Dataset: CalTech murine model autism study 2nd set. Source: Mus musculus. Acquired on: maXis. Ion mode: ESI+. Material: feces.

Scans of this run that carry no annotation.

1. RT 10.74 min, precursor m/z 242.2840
mz|INTENSITY
85.1000|110
95.0876|48
97.1073|41
116.9720|33
154.0710|42
161.9742|33
197.9892|42
202.0206|50
206.0114|26
210.9706|29
220.8709|27
242.2827|1000

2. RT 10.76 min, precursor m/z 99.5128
mz|INTENSITY
81.9384|268
87.9937|465
88.0068|605
88.0246|380
89.0025|338
97.0086|1000
97.9734|338

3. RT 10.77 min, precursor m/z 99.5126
mz|INTENSITY
88.0026|240
93.0034|152
96.0099|203
97.0125|1000
98.0066|234

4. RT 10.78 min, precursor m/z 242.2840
mz|INTENSITY
85.1025|101
95.0853|37
162.0726|44
170.0651|44
202.8633|22
203.8822|54
226.1230|44
242.2826|1000

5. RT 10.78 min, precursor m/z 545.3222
mz|INTENSITY
119.0901|41
122.1057|36
137.0620|126
165.0949|46
178.9478|49
188.1079|39
204.0909|41
221.1509|58
232.9848|38
234.8990|36
257.0833|36
279.2205|41
347.2754|36
400.6944|35
429.3808|35
436.8109|39
454.7646|36
472.1450|64
475.2747|36
501.3610|43
504.2923|41
545.3224|1000

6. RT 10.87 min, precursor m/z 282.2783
mz|INTENSITY
97.1062|111
105.0713|106
121.0909|92
174.9034|106
186.8824|106
195.0579|92
199.1537|143
200.1587|78
210.8882|92
233.9125|124
240.9142|88
241.2514|184
243.8825|124
251.8941|78
253.8843|65
258.8936|83
261.9015|180
264.2732|106
267.1965|97
270.1638|111
279.9023|88
282.2823|1000

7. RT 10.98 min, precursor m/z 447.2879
mz|INTENSITY
138.1004|45
155.0125|51
183.0418|94
229.0949|32
230.1530|53
240.8752|35
246.1454|46
268.0931|31
300.1533|34
327.2528|34
341.2003|33
391.2230|39
399.2737|41
406.7777|37
427.1584|61
427.2433|95
444.3198|49
445.2495|130
445.2927|40
445.3315|31
445.3756|50
447.2889|1000

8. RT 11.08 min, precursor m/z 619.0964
mz|INTENSITY
87.0419|86
165.0849|51
193.0305|47
254.8518|36
299.0584|48
301.0506|42
360.0286|48
369.3500|43
413.9912|47
417.0316|47
434.0746|37
558.0215|68
565.0604|45
570.4783|47
581.0982|39
582.1044|37
601.4795|46
615.4304|76
616.4733|101
617.4164|87
617.4715|284
619.0940|1000

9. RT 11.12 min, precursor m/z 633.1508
mz|INTENSITY
87.0427|50
223.0638|64
224.0635|28
225.0565|41
226.0322|41
287.0108|25
297.0840|26
299.0687|53
300.0591|36
355.0752|31
357.0634|100
358.0710|60
371.0929|70
372.0984|100
373.1025|109
374.1018|29
375.1035|33
397.3807|26
446.1175|32
447.1183|62
630.4278|24
633.1523|1000

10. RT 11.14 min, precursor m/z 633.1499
mz|INTENSITY
87.0425|169
162.0938|102
169.0537|98
195.1092|69
200.1218|111
216.1391|98
223.0600|120
225.0488|82
225.0656|98
227.0383|89
260.8841|76
299.0670|111
300.0670|212
302.0672|89
356.0727|147
357.0711|174
372.1069|172
373.0993|151
630.4131|96
630.4993|78
631.4684|138
633.1468|1000

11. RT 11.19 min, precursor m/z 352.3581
mz|INTENSITY
77.0068|34
88.1113|80
111.1130|52
149.0824|41
184.1710|127
198.1860|68
219.2136|32
226.2222|45
234.1605|42
293.2641|52
293.2899|69
296.2978|48
310.3081|37
311.3122|38
312.2981|46
312.3251|37
327.1979|32
331.2946|106
350.1870|34
350.3055|61
350.3736|32
352.3586|1000

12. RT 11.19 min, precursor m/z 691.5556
mz|INTENSITY
119.0844|57
131.0874|44
185.1322|54
193.1200|59
211.1496|44
247.1691|59
265.2576|74
283.2596|66
319.2001|46
337.2617|90
353.2419|54
355.2642|1000
356.2648|168
373.2737|447
374.2698|65
391.2860|68
637.5193|142
638.5286|99
655.5292|102
688.4409|45
689.4909|88
691.5477|129

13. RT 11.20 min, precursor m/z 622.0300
mz|INTENSITY
87.0442|366
89.9278|71
165.0891|78
205.1610|71
206.1048|84
287.1927|78
291.9013|99
294.9423|71
334.6857|80
348.2593|125
397.3787|93
407.2665|71
455.9821|75
481.4299|142
540.0166|73
558.0328|91
618.4935|131
619.3713|254
619.4701|103
619.5065|97
620.3683|192
622.0363|1000

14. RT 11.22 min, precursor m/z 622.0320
mz|INTENSITY
87.0445|103
95.0867|55
101.1003|64
123.1097|60
187.1028|55
203.1294|64
209.1519|53
262.0825|55
269.9308|73
271.9361|55
339.9093|53
341.2081|62
376.1352|55
455.9863|60
488.5905|53
493.9981|100
540.0003|109
573.3633|68
619.3675|117
619.4955|288
620.4647|62
622.0292|1000

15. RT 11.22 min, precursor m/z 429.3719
mz|INTENSITY
97.0695|98
101.0791|81
139.1349|68
153.0924|78
163.1086|151
164.1160|93
165.1170|68
173.1336|123
175.1474|91
177.0873|71
209.0116|68
215.1473|106
283.0788|73
297.2531|71
302.2543|91
311.2393|88
317.2827|101
382.9552|78
411.3666|267
427.3072|295
427.3544|358
429.3765|1000

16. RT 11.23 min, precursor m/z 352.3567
mz|INTENSITY
80.0636|46
90.9733|43
113.0250|89
123.1210|45
134.9969|54
149.1295|60
158.0797|43
163.1478|46
165.0945|45
170.1592|48
184.1769|54
198.1906|78
199.1706|41
216.8740|41
240.2422|41
268.2622|49
273.1879|41
303.2221|48
309.8549|46
331.2999|74
350.3156|157
352.3564|1000

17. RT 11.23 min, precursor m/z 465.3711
mz|INTENSITY
125.0587|64
135.1151|59
155.0137|49
187.1013|47
190.1343|66
209.1357|57
211.1996|47
284.8088|51
308.3223|76
312.1660|47
317.2602|51
319.2729|70
385.8120|70
420.2197|61
420.3528|47
423.3658|49
434.3420|53
435.3589|113
463.0325|49
463.2706|137
463.3597|184
465.3656|1000

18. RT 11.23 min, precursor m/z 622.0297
mz|INTENSITY
175.1330|73
184.0755|91
208.9648|60
228.9578|71
250.2295|65
331.9456|85
334.2386|58
349.2610|65
373.9695|58
460.2071|58
475.9891|82
561.3699|65
616.3255|76
618.4224|75
619.3599|176
619.4055|96
619.4381|136
619.4910|200
620.3978|91
620.4830|122
620.4962|142
622.0255|1000

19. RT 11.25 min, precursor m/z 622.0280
mz|INTENSITY
87.0432|87
123.1177|48
139.1209|56
196.9297|45
221.1337|52
248.9162|91
289.9387|49
321.2344|54
413.9746|51
459.2220|49
461.2313|47
476.2388|74
505.2160|69
534.2698|48
540.0087|65
561.2880|63
568.2759|54
618.4747|58
619.3740|97
619.4742|184
620.4837|63
622.0295|1000

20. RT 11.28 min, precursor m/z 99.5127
mz|INTENSITY
80.9374|87
88.0040|308
89.0049|205
97.0093|1000
98.0072|118

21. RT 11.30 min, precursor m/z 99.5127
mz|INTENSITY
88.0059|246
97.0098|1000

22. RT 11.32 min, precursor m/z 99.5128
mz|INTENSITY
88.0026|211
92.9492|164
96.0141|243
97.0111|1000
98.0073|145

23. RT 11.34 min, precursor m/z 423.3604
mz|INTENSITY
107.0899|183
109.1048|259
117.0705|167
121.0948|173
137.1288|173
149.1369|360
157.1045|188
163.1448|320
175.1440|173
177.1616|208
185.1266|239
189.1594|193
189.1797|198
191.1829|279
215.1786|325
227.1805|198
243.2099|208
257.2224|167
405.3529|305
406.2601|193
421.3305|193
423.3659|1000

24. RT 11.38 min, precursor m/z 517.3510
mz|INTENSITY
80.0868|29
107.0487|22
116.9600|19
123.1064|22
165.0884|19
172.1517|25
188.8081|19
189.1277|22
213.0576|19
225.1091|22
231.1174|18
252.9804|21
293.1834|20
301.7565|18
341.3094|17
384.3728|18
395.7706|18
423.0843|19
450.2336|21
455.3470|19
515.3549|126
517.3511|1000

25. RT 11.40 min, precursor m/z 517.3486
mz|INTENSITY
93.0686|33
136.0751|34
155.0300|54
163.1451|37
182.1154|36
188.0976|48
203.1263|41
207.0235|37
223.0649|42
249.0783|32
255.2280|34
270.8949|36
324.2387|32
361.1674|36
361.1987|101
457.3446|57
473.3155|37
478.7194|33
480.3071|37
514.3387|33
515.3502|171
517.3471|1000

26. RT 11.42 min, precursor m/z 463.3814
mz|INTENSITY
109.0991|57
121.1109|70
123.0437|396
137.0621|55
151.0768|89
153.1604|50
177.0919|62
178.0157|57
211.1497|54
233.1617|55
234.1626|52
302.2489|62
389.3348|75
396.7780|52
417.2882|100
417.3356|595
418.3392|268
419.3478|54
434.3968|50
461.3271|1000
461.4289|54
463.3788|454

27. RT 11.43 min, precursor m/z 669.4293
mz|INTENSITY
87.0457|80
99.0793|32
119.0669|35
159.1311|36
182.0568|35
313.1919|31
316.2124|52
355.2728|61
370.2582|38
379.2507|41
478.2530|43
497.8852|34
533.3320|33
601.5657|34
608.8503|41
646.4301|42
647.3145|31
650.4118|49
666.9606|181
667.3486|31
667.4576|112
669.4323|1000

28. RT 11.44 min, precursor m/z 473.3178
mz|INTENSITY
83.0886|55
96.9509|48
113.0777|37
135.1143|48
153.1726|35
173.0340|49
249.0678|143
250.0674|58
305.1301|331
306.1374|78
361.1927|546
362.1996|91
386.2544|39
417.2594|304
417.4468|35
418.2593|118
455.2670|49
455.3506|42
471.2318|46
471.2807|85
471.3418|265
473.3173|1000

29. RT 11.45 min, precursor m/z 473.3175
mz|INTENSITY
107.0852|39
148.9969|54
155.0137|42
173.0388|58
249.0668|344
250.0646|39
287.1954|43
305.1300|348
306.1361|99
357.7343|39
361.1534|88
361.1917|814
362.1937|161
404.7968|42
417.2540|593
418.2612|168
435.4553|43
455.2748|64
470.2879|41
471.3463|336
471.3882|41
473.3120|1000

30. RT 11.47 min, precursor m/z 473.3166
mz|INTENSITY
132.0915|66
173.0357|243
174.1017|57
249.0654|568
250.0731|103
262.8565|70
263.1348|72
299.2561|92
305.1298|408
306.1299|145
361.1919|937
362.1911|186
363.2054|92
372.3091|57
417.1575|75
417.2565|509
418.2585|149
455.2697|57
456.2636|70
471.2589|57
471.3369|316
473.3201|1000

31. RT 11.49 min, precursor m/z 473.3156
mz|INTENSITY
115.0773|132
148.9891|127
169.0855|136
192.1828|159
204.1194|123
223.0407|150
248.7928|132
249.0698|727
253.1199|145
294.2539|123
299.2635|123
305.1295|541
327.2950|123
355.3277|123
361.1917|850
362.1902|132
383.1783|136
417.2579|527
435.2765|127
455.2920|127
471.3282|1000
471.3861|132

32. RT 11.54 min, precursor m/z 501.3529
mz|INTENSITY
109.1033|25
148.0130|184
149.0165|25
156.0134|31
166.0253|80
177.0562|37
203.0640|36
221.9042|28
225.1169|35
257.1093|25
264.9374|28
265.2775|27
366.7895|29
391.2837|34
421.2637|42
427.3857|25
439.3580|29
468.8460|30
499.3385|30
499.3787|29
499.4188|30
501.3581|1000

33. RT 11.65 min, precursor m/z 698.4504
mz|INTENSITY
87.0432|113
203.1281|26
229.1439|18
231.1245|20
258.0954|22
258.1631|21
261.1653|23
262.2490|21
283.1578|22
316.2284|38
345.1662|22
553.5430|27
554.5320|19
675.4380|23
675.4725|19
690.6454|22
695.4105|25
695.4865|29
695.9789|244
696.4805|186
696.5914|28
698.4518|1000

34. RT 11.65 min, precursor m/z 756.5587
mz|INTENSITY
93.0725|53
123.0768|56
156.9869|53
161.0681|65
166.0143|51
172.0690|65
176.1304|55
184.0751|153
193.9548|51
306.2799|83
404.2311|65
410.2948|83
559.3603|63
567.2679|72
587.4991|55
661.9401|71
711.9779|58
753.5293|141
754.5016|72
754.5717|102
754.6248|122
756.5640|1000

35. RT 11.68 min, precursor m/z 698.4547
mz|INTENSITY
87.0440|131
175.1323|18
184.0780|19
200.1230|24
203.1272|42
207.0043|15
211.0351|16
258.1665|16
287.1844|24
293.1996|15
504.4782|17
553.5338|24
557.8793|16
675.4392|30
675.9503|30
682.5623|24
695.5301|30
695.5743|25
695.9830|253
696.4793|160
696.5538|30
698.4509|1000

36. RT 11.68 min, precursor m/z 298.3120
mz|INTENSITY
83.0860|49
102.0725|62
139.9886|72
182.8932|67
185.8978|98
209.1215|90
210.8829|121
212.8798|85
220.8776|54
233.9041|93
235.8887|67
238.0901|41
251.9128|95
253.8802|41
256.2646|88
256.9142|46
262.7663|57
270.1978|44
295.9422|54
296.2507|57
296.2939|101
298.3096|1000

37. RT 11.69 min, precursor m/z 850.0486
mz|INTENSITY
81.0678|120
155.0021|85
172.8960|109
184.0749|91
195.0029|91
241.2071|123
243.0217|100
292.1114|103
319.9308|109
334.1624|85
426.4003|85
452.9603|85
477.2089|91
520.5327|109
535.2690|194
643.4573|100
647.0646|123
777.2940|100
808.0010|1000
809.0067|202
848.1790|109
850.0407|387

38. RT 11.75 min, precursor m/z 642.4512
mz|INTENSITY
202.1238|204
216.1368|262
335.1487|155
336.1564|256
349.1693|368
350.1762|241
351.1816|250
364.1924|294
402.2473|125
404.2203|693
405.2188|160
472.2859|618
473.2950|166
608.4177|164
609.4128|317
624.4437|906
625.4457|518
626.4342|440
639.4499|151
640.4123|301
640.4596|204
642.4544|1000

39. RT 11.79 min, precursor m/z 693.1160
mz|INTENSITY
122.1026|21
149.0421|27
189.0035|21
224.0665|26
225.0400|42
242.1522|22
285.2321|33
301.0572|23
326.3060|44
341.2766|30
415.0345|32
420.0000|29
524.4918|27
552.5359|298
553.5334|190
554.5455|31
690.1680|30
690.4461|37
691.1548|23
691.4807|106
691.5288|28
693.1169|1000

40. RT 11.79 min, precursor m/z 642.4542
mz|INTENSITY
87.0444|94
217.1449|81
321.2404|371
322.2444|103
325.2716|83
336.1544|105
347.2574|1000
348.2622|232
349.1693|229
350.1797|105
364.2061|74
404.2199|189
472.2844|151
473.2917|77
609.4230|89
624.4415|311
625.4429|225
639.4669|96
640.4081|165
640.4595|98
640.9027|78
642.4594|302

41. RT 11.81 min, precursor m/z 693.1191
mz|INTENSITY
87.0454|31
167.0582|21
225.0397|35
299.0628|26
300.0623|31
305.2424|21
326.3047|32
402.9665|19
421.0001|45
421.9967|29
507.0883|43
552.5394|129
553.5348|81
554.5351|19
581.0434|19
655.1254|59
690.1482|40
691.2133|20
691.3664|20
691.4676|49
691.5378|53
693.1159|1000

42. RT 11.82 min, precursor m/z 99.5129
mz|INTENSITY
78.9972|121
88.0057|125
88.1075|85
97.0099|1000
97.0455|112
97.9965|125

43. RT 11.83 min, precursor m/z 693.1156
mz|INTENSITY
87.0429|55
99.0795|43
166.0845|46
167.0555|46
217.0684|45
223.0604|66
301.0494|47
305.2485|57
402.9816|39
419.9956|38
439.3028|62
478.1719|42
507.0640|46
512.7520|42
550.5148|70
552.5383|250
553.5385|124
655.1249|51
673.3004|43
691.4643|126
691.5375|81
693.1193|1000

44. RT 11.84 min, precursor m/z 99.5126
mz|INTENSITY
89.0029|519
92.9411|215
97.0109|1000
98.0030|139

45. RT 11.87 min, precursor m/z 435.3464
mz|INTENSITY
81.0683|171
109.0676|145
125.0586|291
163.1160|141
179.0058|141
195.1006|205
197.0694|137
225.1147|286
239.1349|150
263.1659|154
267.1541|389
269.1585|137
291.1933|158
295.1868|158
305.2187|248
309.2140|231
319.2217|222
347.2608|197
365.2644|222
372.4174|154
379.2917|158
435.3424|1000

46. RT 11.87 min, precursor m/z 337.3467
mz|INTENSITY
79.0542|93
109.1039|72
110.0698|90
174.0305|118
190.9034|61
221.1130|79
246.8657|82
290.0986|54
293.1454|54
296.3140|68
308.9031|86
321.3185|57
335.1902|68
335.3166|158
337.3480|1000

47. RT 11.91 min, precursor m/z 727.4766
mz|INTENSITY
87.0434|88
201.1250|16
203.1312|27
229.1437|26
258.1698|26
300.2628|21
337.1696|16
475.2899|16
583.3979|18
683.4706|16
686.4360|17
704.4680|75
704.9778|52
722.2084|18
724.4214|20
724.4972|20
724.8231|58
725.0030|161
725.1353|17
725.5018|194
725.9218|16
727.4727|1000

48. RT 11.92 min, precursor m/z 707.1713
mz|INTENSITY
87.0456|135
117.0885|100
184.0721|91
224.0631|83
225.0397|62
225.0639|87
285.0123|120
286.0086|62
299.0840|62
300.0584|90
301.0565|86
357.0757|82
359.0285|60
360.0365|67
371.1111|64
372.1075|132
373.0994|169
429.0884|53
445.1190|86
446.1218|90
705.4280|57
707.1719|1000

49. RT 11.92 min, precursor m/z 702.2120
mz|INTENSITY
184.0722|226
223.0627|575
225.0414|668
281.0506|203
285.0101|910
297.0782|365
299.0657|704
303.0160|219
355.0706|1000
356.0685|455
359.0240|415
360.0270|329
371.0994|860
372.1016|246
429.0979|452
445.1160|704
446.1137|425
559.4715|296
698.4517|236
698.9548|535
699.4581|678
702.2082|213

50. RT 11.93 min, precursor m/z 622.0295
mz|INTENSITY
86.9693|74
149.1294|62
247.1661|62
249.1938|66
321.1977|64
345.0591|76
345.3309|62
350.9776|66
455.9990|60
475.8385|78
539.9737|76
541.0075|82
542.0958|67
584.2382|69
597.2139|74
618.4287|82
618.4746|106
619.3689|303
619.5011|294
620.3848|186
620.5067|64
622.0281|1000

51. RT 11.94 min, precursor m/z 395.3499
mz|INTENSITY
110.1076|89
110.9597|49
118.9709|64
163.1150|96
187.0443|81
190.1509|47
203.0537|89
203.1353|59
228.9382|59
241.0620|91
263.1223|52
290.8020|40
311.8849|54
324.3150|40
340.8326|44
346.7914|59
365.6543|74
378.1975|52
383.1559|49
393.2239|111
393.2641|74
395.3509|1000

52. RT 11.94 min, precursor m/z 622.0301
mz|INTENSITY
75.0420|50
83.0871|119
109.0996|53
149.1286|60
156.0077|52
163.1456|57
175.1299|82
177.0537|60
193.0185|67
285.9530|82
313.1493|67
323.2486|57
393.9751|69
438.2391|59
600.9253|67
618.4841|65
619.3748|176
619.4796|75
619.4926|87
620.3719|112
620.4465|95
622.0274|1000

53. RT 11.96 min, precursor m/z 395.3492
mz|INTENSITY
115.9637|61
140.9824|42
147.1172|59
153.0911|59
159.0272|56
189.1646|59
208.0051|52
221.1811|59
225.0721|42
263.0041|42
270.9776|54
284.1360|49
338.7552|40
355.7062|49
367.1014|40
371.1669|56
372.2088|63
382.2683|68
393.2840|164
393.3513|63
393.3839|59
395.3492|1000

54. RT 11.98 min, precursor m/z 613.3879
mz|INTENSITY
106.0512|97
109.1001|61
233.1092|43
237.2206|90
238.2207|44
282.2750|44
294.2368|54
302.2274|63
319.2264|52
393.4210|50
398.2711|124
400.2662|62
423.3529|58
575.2379|71
577.1702|54
594.3913|86
595.3961|52
595.4633|57
610.4275|54
611.3887|175
611.8845|108
613.3859|1000

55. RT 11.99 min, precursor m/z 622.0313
mz|INTENSITY
160.1051|79
177.1238|111
219.1453|83
219.1775|71
274.9315|115
277.2148|96
279.2272|77
295.3252|92
348.1000|73
348.2554|81
351.9530|102
352.0392|69
355.2550|98
398.3151|69
455.9798|94
544.4092|94
558.0128|157
618.5013|83
619.3665|223
619.4186|79
619.4957|138
622.0284|1000

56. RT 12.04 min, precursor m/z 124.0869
mz|INTENSITY
116.9693|30
124.0866|1000

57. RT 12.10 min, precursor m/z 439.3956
mz|INTENSITY
85.1023|134
95.0816|114
97.1015|114
109.1000|101
123.1154|111
135.1182|161
149.1346|131
161.0964|104
161.1356|107
163.1530|168
164.1508|134
171.1165|101
175.1488|208
185.1349|235
187.1506|104
189.1657|124
207.1731|174
289.0139|104
381.3668|104
419.3904|124
421.3755|279
439.3919|1000

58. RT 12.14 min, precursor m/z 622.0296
mz|INTENSITY
135.1168|78
163.0377|82
202.1274|69
269.9309|82
279.2307|98
289.9384|114
293.1681|114
305.9245|89
338.2613|98
393.9753|147
439.7725|96
455.9863|80
478.0191|100
481.8315|73
540.0089|94
604.4264|76
618.4117|94
618.5139|176
619.3623|330
619.5145|310
620.5135|71
622.0253|1000

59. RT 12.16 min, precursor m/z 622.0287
mz|INTENSITY
95.0848|107
134.0617|89
146.0346|75
155.1434|71
245.9361|87
294.1961|77
299.2650|95
307.2593|103
412.2695|73
474.4195|93
477.9923|131
540.0027|141
585.4879|103
601.3792|71
602.4531|71
618.5229|119
619.3736|501
619.4996|180
620.3754|230
620.4307|71
620.5058|113
622.0295|1000

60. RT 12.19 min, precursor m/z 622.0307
mz|INTENSITY
137.8427|72
223.1060|78
267.9443|160
279.2346|86
281.1586|72
303.2299|114
312.0204|93
327.2345|80
331.9524|133
427.1191|74
475.9907|105
540.0043|86
600.5029|82
617.4807|78
618.4872|103
618.5232|128
619.2671|74
619.3650|274
619.4796|72
619.5226|156
620.3660|149
622.0272|1000

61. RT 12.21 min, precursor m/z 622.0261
mz|INTENSITY
138.0247|71
180.1698|67
200.1694|73
215.1328|75
242.8680|67
257.2171|65
267.9433|75
287.9459|67
317.2005|80
393.9861|84
478.0003|75
538.6193|73
540.0031|124
573.3481|75
602.4772|67
618.4704|109
618.5276|103
619.3678|315
619.4073|252
619.5089|111
620.3698|132
622.0289|1000

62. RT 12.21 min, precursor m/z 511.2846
mz|INTENSITY
85.0686|87
142.9375|1000
142.9996|61
171.1406|43
177.0956|50
184.1275|57
207.1758|52
229.1920|50
252.2691|48
253.1901|46
265.0726|83
265.1154|50
269.2203|50
296.2529|54
361.3034|70
373.0251|48
450.7664|50
491.1632|48
491.4586|52
499.8059|72
509.4548|109
511.2868|302

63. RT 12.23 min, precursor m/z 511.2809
mz|INTENSITY
83.0848|43
97.0660|47
107.0857|45
142.9388|1000
155.1044|51
157.1230|45
160.9516|108
179.1094|62
183.0025|47
190.9979|49
236.2295|53
254.2594|49
280.1725|60
318.1192|81
368.6525|47
408.2322|51
469.2972|62
485.2747|55
490.7766|68
509.3068|57
509.4445|74
511.2833|332
